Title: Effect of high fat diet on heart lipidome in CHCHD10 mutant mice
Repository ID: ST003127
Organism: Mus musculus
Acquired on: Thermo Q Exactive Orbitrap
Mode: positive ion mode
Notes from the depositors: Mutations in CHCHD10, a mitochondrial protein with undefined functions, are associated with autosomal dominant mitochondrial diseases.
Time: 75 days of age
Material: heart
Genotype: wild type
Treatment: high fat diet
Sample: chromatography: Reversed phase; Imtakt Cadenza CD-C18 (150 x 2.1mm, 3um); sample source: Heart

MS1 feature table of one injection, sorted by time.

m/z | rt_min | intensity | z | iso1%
810.7905 | 25.21 | 1.7e6 | 1 | 72
631.5651 | 25.21 | 1.2e6 | 1 | 54
969.8221 | 25.21 | 8.4e5 | - | -
1022.7947 | 25.21 | 7.8e5 | 1 | 67
818.7947 | 25.21 | 5.2e5 | - | -
526.4314 | 25.21 | 5.0e5 | - | -
927.7754 | 25.23 | 3.7e6 | 1 | 63
607.5659 | 25.23 | 3.4e6 | 1 | 43
796.7373 | 25.23 | 7.0e5 | - | -
1076.9053 | 25.23 | 5.8e5 | - | -
632.5285 | 25.23 | 5.5e5 | - | -
566.5583 | 25.23 | 5.3e5 | - | -
980.8089 | 25.23 | 4.5e5 | - | -
795.6283 | 25.23 | 3.7e5 | - | -
926.8567 | 25.23 | 2.7e5 | - | -
964.9208 | 25.25 | 1.8e6 | 1 | 39
996.7800 | 25.25 | 1.6e6 | 1 | 58
1158.0444 | 25.25 | 7.8e5 | 1 | 55
1044.9259 | 25.25 | 7.0e5 | 1 | 75
951.9097 | 25.25 | 6.4e5 | - | -
1132.0277 | 25.25 | 4.9e5 | - | -
845.7402 | 25.25 | 3.7e5 | - | -
992.8969 | 25.27 | 2.7e6 | - | -
943.8074 | 25.27 | 9.0e5 | 1 | 71
970.8272 | 25.27 | 5.8e5 | - | -
738.0588 | 25.27 | 5.1e5 | - | -
661.9523 | 25.27 | 4.7e5 | - | -
638.5718 | 25.27 | 3.3e5 | - | -
810.7538 | 25.27 | 2.7e5 | - | -
885.7848 | 25.29 | 2.1e6 | 1 | 58
897.8234 | 25.29 | 6.2e5 | - | -
482.4055 | 25.29 | 4.2e5 | - | -
837.7723 | 25.29 | 3.3e5 | - | -
760.5833 | 25.29 | 3.2e5 | - | -
970.7667 | 25.29 | 3.2e5 | - | -
1010.9078 | 25.31 | 2.7e6 | 1 | 70
1036.9235 | 25.31 | 1.5e6 | 1 | 65
1127.0599 | 25.31 | 1.4e6 | 1 | 79
764.5742 | 25.31 | 1.3e6 | - | -
998.9065 | 25.31 | 1.3e6 | 1 | 81
1157.0398 | 25.31 | 9.3e5 | - | -
1131.0236 | 25.31 | 6.8e5 | - | -
1183.0560 | 25.31 | 5.7e5 | 1 | 94
838.7827 | 25.31 | 3.6e5 | - | -
1133.0332 | 25.31 | 3.4e5 | - | -
627.5335 | 25.31 | 3.2e5 | - | -
969.7599 | 25.31 | 3.0e5 | - | -
695.0100 | 25.31 | 2.8e5 | - | -
968.7468 | 25.31 | 2.7e5 | - | -
869.6990 | 25.31 | 2.7e5 | - | -
972.8933 | 25.33 | 5.8e6 | 1 | 72
971.8370 | 25.33 | 8.3e5 | 1 | 87
919.8065 | 25.33 | 6.9e5 | 1 | 56
977.8474 | 25.33 | 6.4e5 | - | -
812.6546 | 25.33 | 5.4e5 | - | -
877.7286 | 25.33 | 4.6e5 | 1 | 81
660.9529 | 25.33 | 3.8e5 | - | -
1015.8675 | 25.33 | 3.5e5 | - | -
920.7688 | 25.33 | 3.3e5 | 1 | 59
949.8576 | 25.33 | 3.0e5 | - | -
861.7733 | 25.33 | 2.7e5 | - | -
880.7469 | 25.35 | 1.5e6 | - | -
945.8224 | 25.35 | 1.0e6 | 1 | 69
933.7874 | 25.35 | 5.7e5 | - | -
936.8048 | 25.35 | 4.5e5 | - | -
806.5679 | 25.35 | 4.4e5 | - | -
931.7712 | 25.35 | 4.1e5 | - | -
923.8374 | 25.35 | 4.0e5 | 1 | 78
827.7096 | 25.35 | 3.8e5 | - | -
979.8497 | 25.35 | 3.6e5 | - | -
1024.9641 | 25.35 | 2.9e5 | - | -
1062.9388 | 25.35 | 2.5e5 | - | -
853.7249 | 25.37 | 1.2e6 | 1 | 56
896.8482 | 25.37 | 4.3e5 | - | -
895.7140 | 25.37 | 3.7e5 | 1 | 74
618.5131 | 25.37 | 3.3e5 | - | -
967.7373 | 25.37 | 3.0e5 | - | -
858.7573 | 25.37 | 2.7e5 | - | -
942.8831 | 25.39 | 3.9e6 | 1 | 58
855.7398 | 25.39 | 2.1e6 | 1 | 57
675.6776 | 25.39 | 1.9e6 | 1 | 42
662.9483 | 25.39 | 9.6e5 | - | -
680.6329 | 25.39 | 7.4e5 | 1 | 55
668.6344 | 25.39 | 7.4e5 | 1 | 55
1026.9934 | 25.39 | 6.0e5 | 1 | 83
871.7149 | 25.39 | 3.3e5 | 1 | 37
680.4805 | 25.39 | 3.2e5 | - | -
550.6290 | 25.39 | 2.6e5 | - | -
818.7220 | 25.39 | 2.4e5 | - | -
947.8373 | 25.41 | 5.8e5 | - | -
600.5064 | 25.41 | 3.8e5 | - | -
806.7960 | 25.41 | 3.6e5 | 1 | 60
673.5892 | 25.41 | 3.4e5 | - | -
645.6174 | 25.41 | 2.6e5 | - | -
1018.9170 | 25.43 | 9.7e5 | 1 | 71
619.6023 | 25.43 | 8.5e5 | 1 | 46
832.8106 | 25.43 | 7.5e5 | 1 | 54
858.8270 | 25.43 | 7.3e5 | 1 | 72
676.9992 | 25.43 | 3.6e5 | - | -
643.6020 | 25.43 | 3.4e5 | 1 | 67
1072.0051 | 25.43 | 3.2e5 | 1 | 48
591.5708 | 25.45 | 3.0e6 | 1 | 38
1012.9238 | 25.45 | 2.5e6 | 1 | 73
869.7927 | 25.45 | 2.3e6 | 1 | 63
921.8228 | 25.45 | 1.1e6 | 1 | 67
847.8100 | 25.45 | 8.6e5 | 1 | 56
1030.9721 | 25.45 | 5.5e5 | 1 | 74
921.7310 | 25.45 | 3.6e5 | 1 | 63
1017.8813 | 25.45 | 3.2e5 | - | -
1000.9647 | 25.45 | 2.4e5 | - | -
895.8083 | 25.47 | 1.5e6 | 1 | 61
991.8652 | 25.47 | 1.3e6 | - | -
617.5863 | 25.47 | 5.9e5 | 1 | 40
873.8259 | 25.47 | 4.6e5 | - | -
564.5430 | 25.47 | 3.9e5 | - | -
899.8404 | 25.47 | 3.8e5 | - | -
633.5315 | 25.47 | 3.2e5 | - | -
838.8222 | 25.49 | 2.7e6 | 1 | 61
965.8492 | 25.49 | 2.5e6 | 1 | 49
565.5550 | 25.49 | 2.2e6 | 1 | 38
993.9054 | 25.49 | 1.9e6 | - | -
1044.9874 | 25.49 | 8.9e5 | 1 | 63
843.7771 | 25.49 | 6.5e5 | 1 | 70
846.8263 | 25.49 | 4.4e5 | - | -
948.9327 | 25.49 | 4.0e5 | 1 | 64
981.8235 | 25.49 | 3.9e5 | 1 | 58
997.8541 | 25.49 | 3.9e5 | 1 | 76
1071.0013 | 25.49 | 3.5e5 | - | -
872.8400 | 25.49 | 3.4e5 | 1 | 58
1056.9873 | 25.49 | 2.9e5 | 1 | 68
661.6125 | 25.49 | 2.4e5 | - | -
939.8326 | 25.51 | 3.2e6 | 1 | 51
1004.9556 | 25.51 | 7.7e5 | 1 | 54
593.5861 | 25.51 | 6.5e5 | 1 | 43
750.5588 | 25.51 | 5.1e5 | 1 | 53
915.8171 | 25.51 | 3.2e5 | - | -
1024.9234 | 25.51 | 2.7e5 | 1 | 74
1018.9717 | 25.53 | 1.1e6 | 1 | 68
737.0578 | 25.53 | 6.7e5 | - | -
1020.9288 | 25.53 | 6.1e5 | 1 | 76
955.8079 | 25.53 | 3.8e5 | 1 | 75
633.5815 | 25.53 | 3.3e5 | - | -
438.3791 | 25.53 | 2.9e5 | - | -
735.0625 | 25.53 | 2.9e5 | - | -
739.0561 | 25.53 | 2.8e5 | - | -
968.8992 | 25.55 | 3.9e6 | 1 | 63
909.8652 | 25.55 | 3.8e6 | 1 | 35
765.5778 | 25.55 | 7.2e5 | - | -
974.8583 | 25.55 | 4.2e5 | - | -
1160.0594 | 25.55 | 2.9e5 | 1 | 40
1185.0694 | 25.55 | 2.8e5 | 1 | 107
999.8676 | 25.57 | 2.8e5 | 1 | 72
994.9141 | 25.59 | 2.0e6 | 1 | 68
923.8826 | 25.59 | 5.2e5 | 1 | 56
501.4089 | 25.59 | 2.9e5 | - | -
415.2115 | 25.59 | 2.6e5 | - | -
1000.9238 | 25.61 | 1.2e6 | 1 | 66
372.3190 | 25.61 | 9.8e5 | - | -
1038.9371 | 25.61 | 7.1e5 | 1 | 71
948.8433 | 25.61 | 3.5e5 | - | -
529.4404 | 25.61 | 3.4e5 | 1 | 46
974.9092 | 25.63 | 3.2e6 | 1 | 70
949.8976 | 25.65 | 1.9e6 | 1 | 32
973.8533 | 25.65 | 5.9e5 | - | -
886.8602 | 25.65 | 2.9e5 | 1 | 57
970.9145 | 25.67 | 1.3e6 | 1 | 61
388.3421 | 25.69 | 6.3e5 | - | -
949.8540 | 25.71 | 7.3e5 | 1 | 61
645.6178 | 25.71 | 7.2e5 | 1 | 46
860.8424 | 25.71 | 6.4e5 | 1 | 71
663.9489 | 25.71 | 4.6e5 | - | -
901.8554 | 25.71 | 2.6e5 | - | -
918.8844 | 25.73 | 5.6e6 | 1 | 65
944.9007 | 25.73 | 3.0e6 | 1 | 71
834.8273 | 25.73 | 8.1e5 | 1 | 68
1014.9404 | 25.75 | 1.7e6 | 1 | 79
923.8393 | 25.75 | 1.3e6 | 1 | 64
1040.9525 | 25.75 | 4.2e5 | 1 | 69
1002.9817 | 25.75 | 2.9e5 | 1 | 64
892.8690 | 25.77 | 5.5e6 | 1 | 59
619.6023 | 25.77 | 1.6e6 | 1 | 43
664.9461 | 25.77 | 2.9e5 | - | -
976.9650 | 25.77 | 2.8e5 | 1 | 77
808.8110 | 25.77 | 2.6e5 | 1 | 72
1019.8957 | 25.77 | 2.6e5 | - | -
875.8441 | 25.77 | 2.5e5 | - | -
988.9254 | 25.79 | 5.5e6 | 1 | 72
897.8237 | 25.79 | 1.5e6 | 1 | 70
993.8806 | 25.79 | 7.9e5 | 1 | 49
874.8577 | 25.79 | 2.8e5 | - | -
357.1469 | 25.79 | 2.6e5 | - | -
962.9098 | 25.81 | 4.8e6 | 1 | 65
593.5867 | 25.81 | 1.1e6 | 1 | 49
565.5538 | 25.81 | 2.9e5 | 1 | 31
866.8538 | 25.83 | 1.6e6 | 1 | 66
967.8642 | 25.83 | 5.7e5 | 1 | 57
871.8082 | 25.83 | 5.1e5 | 1 | 64
1022.9471 | 25.83 | 3.7e5 | 1 | 87
848.8401 | 25.83 | 3.5e5 | - | -
996.9315 | 25.87 | 1.0e6 | 1 | 74
